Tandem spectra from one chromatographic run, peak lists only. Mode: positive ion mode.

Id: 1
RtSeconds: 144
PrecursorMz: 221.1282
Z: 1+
     Mass Abund (%)
===================
  146.084         7
  161.096         3
  165.054         2
  175.089         2
  175.123        19
  188.094         3
  193.134         3
  203.081         2
  203.118        53
  221.128       100
END

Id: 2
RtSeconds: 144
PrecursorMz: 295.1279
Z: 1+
     Mass Abund (%)
===================
  215.082         3
  231.113        44
  235.109         3
  249.124         9
  259.108        10
  277.081         4
  277.118        54
  277.153         4
  278.102         5
  295.128       100
END

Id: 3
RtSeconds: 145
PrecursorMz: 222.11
     Mass Abund (%)
===================
   91.055        16
  147.068        10
  148.075         4
  161.083         7
  176.107        54
  178.085         4
  204.066         6
  204.102        73
  204.120        12
  222.112       100
END

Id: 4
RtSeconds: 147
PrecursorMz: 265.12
     Mass Abund (%)
===================
  203.118        13
  219.115         8
  221.128         8
  229.097        20
  237.123         4
  247.037         5
  247.108        46
  247.144        21
  248.091         6
  265.118       100
END

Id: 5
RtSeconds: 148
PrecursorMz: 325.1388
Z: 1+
     Mass Abund (%)
===================
  261.120         9
  262.107        10
  279.133        20
  289.115        12
  290.101        10
  293.113        10
  307.090        12
  307.127        56
  308.110        15
  325.139       100
END

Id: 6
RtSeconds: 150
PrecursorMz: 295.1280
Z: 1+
     Mass Abund (%)
===================
  231.113        32
  233.129         4
  249.123        12
  259.107         7
  263.102         5
  277.081         5
  277.117        53
  277.153         7
  278.102         5
  295.128       100
END

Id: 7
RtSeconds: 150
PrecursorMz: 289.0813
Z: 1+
     Mass Abund (%)
===================
   88.076         2
  155.118         4
  184.075         9
  209.070         2
  227.081        18
  231.083         4
  245.092         2
  245.133         1
  271.071        84
  289.083       100
END

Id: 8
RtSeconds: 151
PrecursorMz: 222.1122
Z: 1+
     Mass Abund (%)
===================
  147.068        13
  148.075         4
  160.075         2
  161.083         6
  176.107        64
  178.086         3
  204.065         3
  204.102        82
  204.139         2
  222.112       100
END

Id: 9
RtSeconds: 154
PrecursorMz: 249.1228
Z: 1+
     Mass Abund (%)
===================
  127.075        77
  188.094         1
  189.103         2
  203.118         4
  216.089         2
  231.080         2
  231.113        27
  231.147         3
  232.096         1
  249.123       100
END

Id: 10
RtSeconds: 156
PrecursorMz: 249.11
     Mass Abund (%)
===================
  127.075       100
  188.093         1
  189.103         3
  203.119         5
  213.066         1
  216.089         2
  231.080         3
  231.113        33
  231.147         2
  232.097         2
END

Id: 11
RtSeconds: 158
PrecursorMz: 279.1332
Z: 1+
     Mass Abund (%)
===================
  147.092         4
  149.023         5
  163.086         9
  217.134         7
  233.130         5
  243.114         4
  247.107         8
  261.087         5
  261.123        26
  279.134       100
END

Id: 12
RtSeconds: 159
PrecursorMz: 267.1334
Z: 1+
     Mass Abund (%)
===================
  207.077        29
  217.097         8
  221.131         7
  222.112         6
  231.115         8
  235.107        16
  249.087         8
  249.124        39
  250.106        14
  267.134       100
END

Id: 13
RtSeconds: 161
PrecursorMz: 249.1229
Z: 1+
     Mass Abund (%)
===================
  127.075        19
  188.094         4
  203.119         8
  205.134         3
  216.089         6
  231.075         4
  231.113        96
  231.146         5
  232.096         4
  249.123       100
END

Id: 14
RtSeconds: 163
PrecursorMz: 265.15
     Mass Abund (%)
===================
  203.118         9
  219.115        10
  219.150         7
  221.128         6
  229.097        57
  229.131         6
  230.081         9
  247.107       100
  247.144        43
  248.091        16
END

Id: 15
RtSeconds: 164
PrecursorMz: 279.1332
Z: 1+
     Mass Abund (%)
===================
  147.091        12
  149.023         6
  163.086        20
  233.131         5
  243.114         5
  247.107        26
  261.123        31
  261.159         5
  262.107         5
  279.134       100
END

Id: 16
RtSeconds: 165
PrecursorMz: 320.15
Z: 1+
     Mass Abund (%)
===================
  202.122         6
  230.154        50
  239.091         5
  240.138         4
  258.148        20
  276.159         8
  285.097         6
  302.112         7
  302.142         5
  320.149       100
END

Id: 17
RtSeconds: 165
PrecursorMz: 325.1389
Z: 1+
     Mass Abund (%)
===================
  124.075        13
  136.076        15
  261.120        13
  262.107        17
  279.132        14
  289.114        17
  290.102        13
  307.127        65
  308.113        22
  325.139       100
END

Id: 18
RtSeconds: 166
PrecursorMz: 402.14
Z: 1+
     Mass Abund (%)
===================
  303.085        43
  303.122        44
  321.096        69
  321.133        42
  331.117        40
  339.107        46
  349.091        59
  349.128        69
  367.102       100
  367.139        66
END

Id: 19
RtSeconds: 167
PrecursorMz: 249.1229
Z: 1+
     Mass Abund (%)
===================
  127.075         3
  158.096         2
  188.094         4
  203.119         9
  204.102         2
  216.089         6
  231.113       100
  231.150         3
  232.097         5
  249.123        76
END

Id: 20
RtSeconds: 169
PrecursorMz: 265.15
     Mass Abund (%)
===================
  203.119         7
  219.115        13
  219.150         8
  229.097        60
  229.132         9
  237.123         9
  247.107       100
  247.144        49
  248.091        11
  248.127         6
END

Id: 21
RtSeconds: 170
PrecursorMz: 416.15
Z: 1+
     Mass Abund (%)
===================
  271.095        30
  289.106        32
  317.101        57
  335.112        72
  345.096        37
  353.124        35
  363.107        69
  363.144        27
  381.117       100
  399.128        34
END

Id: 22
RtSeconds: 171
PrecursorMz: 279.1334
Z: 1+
     Mass Abund (%)
===================
  147.091        21
  149.023         5
  203.118         5
  233.130         7
  235.144         4
  243.113         8
  247.107        14
  261.123        42
  261.159         4
  279.134       100
END

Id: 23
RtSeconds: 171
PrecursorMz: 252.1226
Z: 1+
     Mass Abund (%)
===================
  105.070         6
  188.107         4
  206.117         5
  216.102        21
  216.121         5
  220.096         2
  234.078         7
  234.112       100
  234.150         4
  252.123        28
END

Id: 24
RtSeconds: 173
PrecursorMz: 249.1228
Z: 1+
     Mass Abund (%)
===================
  187.087         1
  188.094         4
  203.118         7
  216.089         8
  231.113       100
  249.123        54
END

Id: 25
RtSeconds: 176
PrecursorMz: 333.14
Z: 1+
     Mass Abund (%)
===================
  241.097        10
  242.104         8
  273.123         7
  275.110         8
  287.134         4
  289.154         5
  301.118        92
  315.094         7
  315.132        15
  333.144       100
END

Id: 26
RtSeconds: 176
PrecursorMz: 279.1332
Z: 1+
     Mass Abund (%)
===================
  147.091        31
  149.023         7
  163.086         5
  203.118         8
  233.130         7
  243.112         7
  247.107        19
  261.123        34
  261.159         7
  279.134       100
END

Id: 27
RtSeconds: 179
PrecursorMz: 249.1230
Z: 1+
     Mass Abund (%)
===================
  149.071         4
  189.104         5
  203.119        10
  204.101         6
  217.097         6
  231.076         5
  231.113        74
  231.147         8
  232.096         7
  249.124       100
END

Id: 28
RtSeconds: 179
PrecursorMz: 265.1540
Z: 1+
     Mass Abund (%)
===================
  120.081        11
  203.119         4
  219.113         3
  219.150         8
  229.134        15
  233.128         3
  247.108        12
  247.144        44
  248.127         2
  265.155       100
END

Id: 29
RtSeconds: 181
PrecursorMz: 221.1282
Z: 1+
     Mass Abund (%)
===================
  133.101         2
  147.080         2
  160.099         3
  161.096         5
  175.073         2
  175.123        10
  188.094         4
  203.080         3
  203.117       100
  221.128        93
END

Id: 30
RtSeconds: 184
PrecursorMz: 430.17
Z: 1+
     Mass Abund (%)
===================
  285.111        41
  303.122        35
  331.117        66
  349.091        38
  349.128        66
  359.112        56
  377.123        95
  395.095        49
  395.137       100
  413.151        37
END

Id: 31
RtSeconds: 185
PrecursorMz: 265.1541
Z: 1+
     Mass Abund (%)
===================
  177.103         2
  178.109         2
  219.114         2
  219.149        20
  220.096         1
  229.134         4
  233.091         1
  247.111         3
  247.144        71
  265.154       100
END

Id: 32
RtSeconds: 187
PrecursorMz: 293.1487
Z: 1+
     Mass Abund (%)
===================
  122.060         4
  243.112         5
  247.145         5
  248.128         3
  257.128         4
  261.123         7
  275.103         9
  275.138        33
  276.123         5
  293.149       100
END

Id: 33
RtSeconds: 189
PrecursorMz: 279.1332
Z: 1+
     Mass Abund (%)
===================
  147.091        60
  163.087         7
  203.118        11
  233.130        10
  234.112         8
  243.114         9
  247.107        32
  261.123        38
  262.107         8
  279.134       100
END

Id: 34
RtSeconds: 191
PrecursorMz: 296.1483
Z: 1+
     Mass Abund (%)
===================
  132.081         5
  149.096        18
  165.091        19
  178.086         5
  191.106        10
  192.102        10
  208.133        13
  238.107        11
  250.143        30
  296.148       100
END

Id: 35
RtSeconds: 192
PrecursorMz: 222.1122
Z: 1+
     Mass Abund (%)
===================
  120.081        10
  161.083         7
  166.086         5
  176.070         4
  176.106        14
  190.086         4
  204.064         3
  204.102       100
  204.138         7
  222.111        52
END

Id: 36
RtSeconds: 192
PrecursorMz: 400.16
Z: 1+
     Mass Abund (%)
===================
  229.122        28
  273.111        33
  301.106        51
  319.117        73
  329.102        33
  337.128        42
  347.112        78
  347.149        26
  365.123       100
  383.132        65
END

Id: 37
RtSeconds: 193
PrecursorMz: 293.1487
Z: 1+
     Mass Abund (%)
===================
  124.076         4
  152.070         4
  243.112        11
  247.145         7
  248.128         5
  261.123        12
  275.102         9
  275.138        36
  276.122         6
  293.149       100
END

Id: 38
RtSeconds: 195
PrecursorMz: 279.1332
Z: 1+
     Mass Abund (%)
===================
  147.091       100
  163.086         3
  188.094         3
  203.118        13
  216.102         2
  233.131         3
  247.107        32
  261.122         7
  262.106         2
  279.133        28
END

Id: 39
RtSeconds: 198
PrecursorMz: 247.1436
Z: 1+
     Mass Abund (%)
===================
   85.028         3
   97.065         2
  186.115         2
  201.139        11
  203.154         2
  219.078         2
  229.059         2
  229.096         2
  229.134        38
  247.144       100
END

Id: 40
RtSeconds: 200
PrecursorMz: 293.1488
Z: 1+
     Mass Abund (%)
===================
  229.136         5
  243.112        10
  247.143         8
  248.128         5
  257.127         5
  261.123        12
  275.102         7
  275.138        47
  276.122         6
  293.149       100
END

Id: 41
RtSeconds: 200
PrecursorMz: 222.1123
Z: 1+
     Mass Abund (%)
===================
  175.062        12
  176.070        12
  176.106        11
  176.142         4
  190.086         4
  194.117         4
  204.065         6
  204.102        94
  204.138        14
  222.112       100
END

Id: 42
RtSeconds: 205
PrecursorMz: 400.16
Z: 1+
     Mass Abund (%)
===================
  255.101        26
  273.112        36
  301.107        46
  319.117        65
  329.101        28
  337.128        42
  347.112        55
  347.149        27
  365.123       100
  383.132        50
END

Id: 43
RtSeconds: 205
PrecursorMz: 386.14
     Mass Abund (%)
===================
  287.127        51
  305.101        71
  305.138        50
  323.112        49
  333.096        55
  333.133        78
  351.106       100
  351.144        83
  369.117        51
  369.154        40
END

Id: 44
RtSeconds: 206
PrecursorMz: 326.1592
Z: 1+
     Mass Abund (%)
===================
   88.039        20
   94.065         8
   95.085        11
  140.070         9
  262.144         8
  280.154        86
  308.112        14
  308.148        12
  309.139         9
  326.159       100
END

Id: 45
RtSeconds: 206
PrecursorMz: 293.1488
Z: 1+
     Mass Abund (%)
===================
  229.135         6
  247.145        11
  248.128         6
  249.159         3
  257.127         3
  261.123         6
  275.103         4
  275.138        52
  276.123         3
  293.149       100
END

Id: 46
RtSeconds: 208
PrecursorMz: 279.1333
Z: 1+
     Mass Abund (%)
===================
  149.023         6
  163.086       100
  188.107         6
  216.102         6
  234.112         6
  247.107        10
  247.144        12
  261.123        16
  261.159         9
  279.134        78
END

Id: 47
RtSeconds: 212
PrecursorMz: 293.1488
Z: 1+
     Mass Abund (%)
===================
  124.076         3
  204.139         4
  230.117         3
  247.145         7
  248.128        11
  261.123         9
  275.102         6
  275.139        40
  276.122         5
  293.149       100
END

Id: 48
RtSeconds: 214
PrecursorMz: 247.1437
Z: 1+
     Mass Abund (%)
===================
  173.095         1
  186.115         2
  201.139        12
  203.154         2
  214.109         1
  229.060         1
  229.097         2
  229.133        46
  232.120         1
  247.144       100
END

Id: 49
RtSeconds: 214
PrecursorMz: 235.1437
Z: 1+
     Mass Abund (%)
===================
   86.096         2
  146.084         4
  147.080         1
  175.123         5
  188.094         4
  189.089         2
  203.117       100
  217.098         2
  217.134        13
  235.144        51
END

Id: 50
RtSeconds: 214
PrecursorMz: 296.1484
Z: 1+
     Mass Abund (%)
===================
   94.065        17
  103.039        10
  164.070        10
  178.086        69
  224.092       100
  232.097         8
  250.106        11
  278.102        20
  278.138        17
  296.153        52
END

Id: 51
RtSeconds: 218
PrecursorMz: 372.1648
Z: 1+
     Mass Abund (%)
===================
   99.044        34
  245.117        27
  273.112        46
  291.122        68
  301.106        32
  309.133        32
  319.117        70
  337.091        34
  337.128       100
  355.139        56
END

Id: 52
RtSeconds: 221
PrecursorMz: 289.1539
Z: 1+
     Mass Abund (%)
===================
  214.109         3
  229.133        10
  242.105         3
  243.112         1
  244.096         2
  257.128       100
  271.107        14
  271.142         2
  272.091         1
  289.154        35
END

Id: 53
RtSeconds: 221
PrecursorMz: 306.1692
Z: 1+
     Mass Abund (%)
===================
   96.081        11
  205.086         3
  228.138         7
  256.133        10
  260.164         5
  262.216         5
  274.143        18
  288.124         3
  288.159        14
  306.169       100
END

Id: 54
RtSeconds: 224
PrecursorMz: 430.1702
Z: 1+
     Mass Abund (%)
===================
  285.112        35
  303.122        35
  331.117        67
  349.128        83
  359.111        40
  367.139        37
  377.123        89
  377.160        32
  395.132       100
  413.141        39
END

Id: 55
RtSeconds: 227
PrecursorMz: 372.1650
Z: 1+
     Mass Abund (%)
===================
  245.117        26
  273.112        49
  291.122        62
  301.106        31
  309.133        37
  319.117        69
  319.153        26
  337.091        26
  337.128       100
  355.139        58
END

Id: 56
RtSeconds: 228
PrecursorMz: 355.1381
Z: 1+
     Mass Abund (%)
===================
  203.106        56
  227.108        49
  231.101        54
  245.116        70
  273.112        90
  291.123        93
  301.107        49
  319.118        84
  337.129       100
  338.125        64
END

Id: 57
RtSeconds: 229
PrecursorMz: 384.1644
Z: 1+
     Mass Abund (%)
===================
  257.117        31
  275.127        24
  285.112        33
  303.122        58
  321.133        35
  331.117        63
  331.154        25
  349.128       100
  366.156        29
  367.139        82
END

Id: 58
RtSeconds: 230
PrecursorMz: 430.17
     Mass Abund (%)
===================
  303.122        36
  331.117        60
  349.127        66
  359.111        41
  359.149        27
  367.139        34
  377.122        86
  377.160        34
  395.132       100
  413.143        34
END

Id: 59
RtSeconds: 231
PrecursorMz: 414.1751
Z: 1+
     Mass Abund (%)
===================
  287.127        42
  315.122        60
  333.132        70
  343.117        37
  351.144        45
  361.127        85
  379.100        35
  379.138       100
  397.152        62
  414.171        34
END

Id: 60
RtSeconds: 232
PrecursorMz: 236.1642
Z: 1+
     Mass Abund (%)
===================
  105.070         2
  114.091         4
  152.107         2
  159.065         7
  190.122         3
  204.102         8
  218.081         3
  218.121         3
  218.154        26
  236.164       100
END

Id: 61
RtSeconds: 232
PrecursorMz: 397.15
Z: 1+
     Mass Abund (%)
===================
  227.107        57
  241.123        58
  245.116        50
  269.116        68
  287.127        61
  315.122        91
  333.134        88
  343.117        57
  361.128        95
  379.141       100
END

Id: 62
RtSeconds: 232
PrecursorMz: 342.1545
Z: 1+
     Mass Abund (%)
===================
   80.049       100
   98.060        74
  159.080        35
  250.130        50
  261.112        37
  282.133        89
  289.106        35
  307.117        64
  310.152        29
  325.127        47
END

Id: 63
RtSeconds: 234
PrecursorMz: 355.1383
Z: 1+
     Mass Abund (%)
===================
  203.106        50
  231.101        50
  245.117        62
  273.112        80
  291.123        77
  301.106        45
  319.118        75
  337.130       100
  338.125        47
  355.137        76
END

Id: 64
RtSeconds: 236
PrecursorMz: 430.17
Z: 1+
     Mass Abund (%)
===================
  303.122        44
  331.116        57
  331.154        30
  349.128        67
  359.111        43
  367.138        39
  377.122        73
  377.160        32
  395.131       100
  413.141        30
END

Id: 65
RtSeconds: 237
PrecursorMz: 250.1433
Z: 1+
     Mass Abund (%)
===================
  101.060         6
  150.091        29
  190.122         2
  204.101        13
  204.137         4
  232.061         2
  232.097         6
  232.133        16
  232.153         3
  250.144       100
END

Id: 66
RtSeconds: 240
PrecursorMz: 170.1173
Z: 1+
     Mass Abund (%)
===================
   79.054        42
   83.086        61
   97.101       100
  107.085        95
  124.112        52
  125.096        96
  135.080        44
  142.122        31
  153.091        19
  170.117        72
END

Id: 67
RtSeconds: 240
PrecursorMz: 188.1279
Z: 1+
     Mass Abund (%)
===================
   83.085        12
   97.101        27
  107.085        33
  124.112        15
  125.096        37
  135.080        27
  142.122        21
  152.107        12
  153.091        20
  170.117       100
END

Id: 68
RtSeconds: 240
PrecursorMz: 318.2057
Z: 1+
     Mass Abund (%)
===================
  216.175         2
  219.101         2
  230.154         5
  237.112         2
  244.169        13
  245.177        51
  265.106         3
  274.216         8
  283.117         3
  318.206       100
END

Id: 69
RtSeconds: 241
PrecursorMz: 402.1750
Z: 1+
     Mass Abund (%)
===================
  275.127        32
  303.122        57
  321.096        34
  321.133        68
  331.117        43
  339.143        39
  349.128        93
  367.100        33
  367.138       100
  384.194        33
END

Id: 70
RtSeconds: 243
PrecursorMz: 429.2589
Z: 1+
     Mass Abund (%)
===================
  121.065         8
  124.075        11
  147.117        11
  148.076        11
  166.086        20
  175.111         8
  375.227        18
  393.238        50
  411.249       100
  429.257        21
END

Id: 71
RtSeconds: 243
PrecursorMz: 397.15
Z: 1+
     Mass Abund (%)
===================
  215.107        46
  227.107        48
  269.116        49
  287.127        60
  315.122        86
  333.133        84
  343.117        50
  361.128        77
  379.139       100
  380.133        50
END

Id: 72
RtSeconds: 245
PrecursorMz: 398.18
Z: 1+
     Mass Abund (%)
===================
  299.127        43
  317.138        64
  335.148        41
  345.133        75
  363.106        36
  363.143       100
  380.127        34
  381.116        37
  381.155        65
  398.177        48
END

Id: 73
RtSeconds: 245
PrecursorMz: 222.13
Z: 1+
     Mass Abund (%)
===================
  176.106        14
  177.091         8
  178.085        14
  192.088         8
  194.117       100
  195.087        11
  204.102        46
  204.138        12
  205.085         8
  207.111        21
END

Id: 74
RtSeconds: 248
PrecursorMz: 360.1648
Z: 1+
     Mass Abund (%)
===================
  233.116        24
  261.112        45
  265.107        26
  279.123        68
  289.107        25
  297.133        41
  307.117        70
  325.128       100
  342.143        61
  343.138        35
END

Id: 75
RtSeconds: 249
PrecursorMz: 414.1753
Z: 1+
     Mass Abund (%)
===================
  269.117        28
  287.127        34
  315.122        61
  333.132        68
  343.117        30
  351.143        36
  361.127        78
  361.165        27
  379.138       100
  397.149        50
END

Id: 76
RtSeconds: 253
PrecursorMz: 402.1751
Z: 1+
     Mass Abund (%)
===================
  275.127        33
  303.122        52
  307.117        27
  321.133        62
  331.117        37
  339.143        36
  349.128        78
  367.138       100
  384.194        51
  385.149        30
END

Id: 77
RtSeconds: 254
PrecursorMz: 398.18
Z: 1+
     Mass Abund (%)
===================
  140.107        32
  271.132        30
  299.127        49
  317.138        65
  335.149        38
  345.133        79
  363.106        50
  363.144       100
  381.154        73
  398.177        37
END

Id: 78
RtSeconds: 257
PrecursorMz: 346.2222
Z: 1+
     Mass Abund (%)
===================
  102.055        51
  105.070         4
  107.085         3
  120.065        19
  133.101         4
  147.117         4
  311.113         5
  314.196         4
  328.212        14
  346.224       100
END

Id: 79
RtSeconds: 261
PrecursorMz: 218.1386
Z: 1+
     Mass Abund (%)
===================
   95.085         9
   97.065        24
  113.096        13
  115.075         7
  137.096         2
  143.070         6
  150.078         2
  155.107       100
  199.953         7
  201.112        15
END

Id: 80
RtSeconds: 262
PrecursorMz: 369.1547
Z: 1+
     Mass Abund (%)
===================
  147.081        58
  173.096        51
  217.122        51
  245.117        55
  259.133        57
  287.127        79
  305.138        96
  315.122        51
  333.133        88
  351.145       100
END

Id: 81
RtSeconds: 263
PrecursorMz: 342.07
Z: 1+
     Mass Abund (%)
===================
  158.073       100
  159.080        81
  160.088        17
  198.975        13
  204.078        37
  214.970        12
  236.991        14
  282.996        75
  307.117        12
  342.070        20
END

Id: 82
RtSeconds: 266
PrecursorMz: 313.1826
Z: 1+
     Mass Abund (%)
===================
   95.085        18
   97.011        24
  111.026        30
  113.042        21
  123.117        18
  141.037        38
  145.101        19
  157.032        28
  295.173        37
  313.183       100
END

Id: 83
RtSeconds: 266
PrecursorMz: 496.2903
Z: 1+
     Mass Abund (%)
===================
   95.049         6
  109.064         5
  114.091        13
  138.091        11
  159.080         5
  219.100         7
  237.111        15
  443.169         5
  460.268        32
  478.280       100
END

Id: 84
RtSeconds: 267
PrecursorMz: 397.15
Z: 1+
     Mass Abund (%)
===================
  227.107        47
  273.112        48
  287.128        63
  315.122        91
  333.133       100
  343.119        48
  361.125        76
  361.168        44
  379.135        81
  397.145        56
END

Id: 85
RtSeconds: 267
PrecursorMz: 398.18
     Mass Abund (%)
===================
  271.133        28
  299.127        37
  317.138        55
  327.122        24
  335.149        37
  345.133        62
  363.106        22
  363.144       100
  381.154        63
  398.177        26
END

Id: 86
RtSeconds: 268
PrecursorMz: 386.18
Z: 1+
     Mass Abund (%)
===================
  259.133        26
  287.127        45
  291.122        22
  305.138        54
  323.111        23
  323.148        35
  333.133        69
  351.106        32
  351.143       100
  369.154        47
END

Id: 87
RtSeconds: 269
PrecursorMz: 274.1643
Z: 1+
     Mass Abund (%)
===================
   83.086         8
  111.080         7
  153.091        22
  169.122        15
  179.106         3
  193.122         5
  211.133       100
  221.117         3
  239.092         3
  239.127         5
END

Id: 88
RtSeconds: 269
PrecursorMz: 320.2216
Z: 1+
     Mass Abund (%)
===================
   93.070         3
  107.085         3
  110.096         6
  242.190         3
  260.200        11
  278.211        13
  302.139         3
  302.175         2
  302.211         4
  320.221       100
END

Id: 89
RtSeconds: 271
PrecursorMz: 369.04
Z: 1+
     Mass Abund (%)
===================
  129.037        18
  151.058        22
  209.099        19
  241.122        15
  259.133        15
  287.127        24
  305.138        24
  333.133        24
  351.145        24
  369.038       100
END

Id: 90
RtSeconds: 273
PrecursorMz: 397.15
     Mass Abund (%)
===================
  126.091        65
  273.112        51
  287.128        60
  315.122        79
  315.159        60
  333.133        89
  361.127        72
  361.165        60
  379.136       100
  397.146        78
END

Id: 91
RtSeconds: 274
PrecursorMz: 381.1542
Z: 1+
     Mass Abund (%)
===================
  229.122        36
  257.117        34
  271.132        41
  289.143        28
  299.127        48
  317.138        65
  335.149        34
  345.133        56
  363.144        79
  381.154       100
END

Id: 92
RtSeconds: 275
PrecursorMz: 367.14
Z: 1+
     Mass Abund (%)
===================
  257.117        45
  285.112        50
  303.123        66
  303.159        41
  321.134        44
  331.117        49
  331.154        48
  349.129        76
  349.168        43
  367.137       100
END

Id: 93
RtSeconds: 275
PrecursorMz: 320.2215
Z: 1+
     Mass Abund (%)
===================
   81.070         4
   93.070         5
  107.085         4
  110.096        10
  136.112         4
  242.190         7
  260.201        19
  278.211        22
  302.210         6
  320.222       100
END

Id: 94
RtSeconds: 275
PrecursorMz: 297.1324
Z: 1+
     Mass Abund (%)
===================
   83.049        16
  137.060        19
  187.112        17
  191.106        22
  205.122        43
  215.107        22
  233.117       100
  251.127        78
  279.121        36
  297.131        42
END

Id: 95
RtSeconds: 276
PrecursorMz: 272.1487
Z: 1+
     Mass Abund (%)
===================
   90.055        60
   95.085        10
  109.101        12
  137.096        55
  139.075        18
  155.107         8
  165.091       100
  226.144        34
  237.112         9
  254.138        43
END

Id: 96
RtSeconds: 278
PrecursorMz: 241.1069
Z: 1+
     Mass Abund (%)
===================
  121.065         3
  135.080        18
  149.096         3
  163.075         5
  177.091         5
  181.086       100
  195.101        11
  223.097         4
  223.132         4
  241.106         5
END

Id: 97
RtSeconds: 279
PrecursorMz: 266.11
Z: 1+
     Mass Abund (%)
===================
  134.046         3
  165.023         2
  182.049       100
  194.049         3
  205.054         2
  220.133         1
  231.070         8
  248.096        17
  248.128         2
  266.107        56
END

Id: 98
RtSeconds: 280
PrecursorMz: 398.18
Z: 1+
     Mass Abund (%)
===================
  271.133        33
  289.143        27
  299.127        44
  317.138        61
  335.149        44
  345.133        68
  345.170        24
  363.144       100
  363.181        20
  381.154        77
END

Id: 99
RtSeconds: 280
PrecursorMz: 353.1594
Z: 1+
     Mass Abund (%)
===================
  229.122        50
  243.138        60
  271.133        73
  275.128        48
  289.107        56
  289.143        88
  317.138        89
  335.112        52
  335.150       100
  353.161       100
END

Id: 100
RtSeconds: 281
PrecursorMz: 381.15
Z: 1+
     Mass Abund (%)
===================
  229.122        36
  257.117        39
  271.133        50
  299.127        65
  317.139        69
  335.149        38
  345.133        59
  345.171        33
  363.143        79
  381.153       100
END
